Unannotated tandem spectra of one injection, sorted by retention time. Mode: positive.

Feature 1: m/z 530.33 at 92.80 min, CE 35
512.28[999] 267.92[847] 398.39[493] 279.21[282] 466.51[269] 176.88[227] 481.18[220] 342.06[188] 385.38[185] 343.22[165] 463.36[154] 443.06[150] 352.21[142] 493.55[142] 460.15[137] 471.41[135] 248.43[129] 291.40[127] 263.46[119] 485.46[112] 422.10[111] 400.33[107] 420.53[102] 282.43[96] 468.26[95] 514.28[90] 378.21[89] 461.30[80]

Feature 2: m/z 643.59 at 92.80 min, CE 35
625.42[999] 335.37[440] 607.40[216] 583.43[173] 295.21[141] 511.49[134] 545.49[105] 611.69[104] 365.28[88] 450.35[84] 558.33[83] 509.40[82] 593.24[78] 333.37[77] 597.27[75] 404.19[72] 353.74[72] 276.81[70] 184.23[69] 370.84[68] 440.23[67] 626.51[67] 481.94[67] 322.92[65] 569.27[62] 556.33[62] 395.57[61] 427.11[59]

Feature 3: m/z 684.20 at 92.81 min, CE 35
428.93[999] 340.98[526] 355.02[193] 665.33[77] 666.25[56] 651.46[45] 325.11[44]

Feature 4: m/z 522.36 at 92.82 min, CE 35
504.44[999] 184.04[880]

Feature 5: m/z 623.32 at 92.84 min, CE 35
605.45[999] 289.22[722] 549.41[403] 604.35[214] 563.57[199] 591.44[191] 493.26[155] 587.51[142] 577.31[130] 502.27[128] 599.84[127] 613.74[126] 535.19[125] 459.28[123] 565.38[121] 567.41[119] 507.35[107] 541.70[102] 183.96[96] 199.04[95] 407.13[93] 253.36[90] 515.45[83] 569.65[83] 579.75[80] 519.52[80] 384.28[76] 296.45[72]

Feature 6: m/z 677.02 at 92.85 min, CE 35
658.39[999] 659.29[344] 640.54[287] 535.46[221] 627.06[185] 519.71[180] 645.06[140] 530.42[136] 619.38[130] 587.15[120] 631.51[109] 578.54[102] 609.29[102] 590.32[89] 595.30[87] 447.07[84] 555.18[84] 436.12[74] 500.01[72] 617.19[68] 427.09[66] 515.83[61] 641.44[58] 496.22[57] 528.21[57] 453.15[56] 628.14[54] 418.11[53]

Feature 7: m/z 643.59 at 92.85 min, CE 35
625.38[999] 335.47[409] 545.35[202] 583.38[176] 607.31[148] 626.28[130] 387.17[123] 594.44[115] 228.95[86] 619.45[77] 489.44[71] 393.17[70] 527.32[65] 620.18[62] 371.87[61] 457.90[58] 611.45[58] 555.44[57] 552.37[53] 643.57[52] 569.85[48] 444.79[48] 581.24[47] 336.50[47] 233.02[46] 241.23[46] 479.31[44] 289.25[44]

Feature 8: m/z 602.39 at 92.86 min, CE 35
568.30[999] 326.36[567] 585.44[494] 233.11[405] 234.26[312] 262.14[286] 325.20[228] 550.22[188] 216.21[170] 307.12[153] 433.40[141] 308.22[141] 567.40[128] 215.06[123] 416.21[118] 261.02[107] 557.24[85] 368.18[83] 505.24[80] 413.21[74] 541.52[66] 586.66[64] 349.32[63] 514.76[57] 545.58[55] 380.24[52] 544.69[48] 406.27[48]

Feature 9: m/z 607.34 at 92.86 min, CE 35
547.38[999] 548.37[374] 589.30[281] 549.41[143] 509.32[83] 475.42[71] 575.55[66] 607.42[65] 532.93[60] 590.33[58] 505.22[49] 551.20[46] 563.67[41]

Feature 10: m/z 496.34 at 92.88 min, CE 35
478.36[999] 184.07[363]

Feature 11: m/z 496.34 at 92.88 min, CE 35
479.55[999] 478.86[353] 184.04[300] 185.06[60]

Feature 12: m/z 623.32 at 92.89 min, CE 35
605.36[999] 289.26[462] 604.69[294] 563.28[268] 525.50[207] 590.90[207] 493.22[175] 447.63[157] 183.95[154] 606.35[143] 521.48[136] 569.63[101] 460.64[101] 523.30[91] 377.17[88] 545.32[84] 564.36[75] 346.02[72] 471.13[69] 449.24[69] 475.29[68] 462.89[64] 551.37[61] 587.31[58] 607.61[57] 327.23[57] 495.74[56] 418.89[55]

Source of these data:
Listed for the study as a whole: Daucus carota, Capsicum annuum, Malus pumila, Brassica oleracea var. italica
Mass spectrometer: LTQ-FT (Thermo Fisher Scientific)
Sample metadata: isolate: KDRI2022_SE62_KP002; tissue: stalk and floret; organism: Brassica oleracea var. italica
Title: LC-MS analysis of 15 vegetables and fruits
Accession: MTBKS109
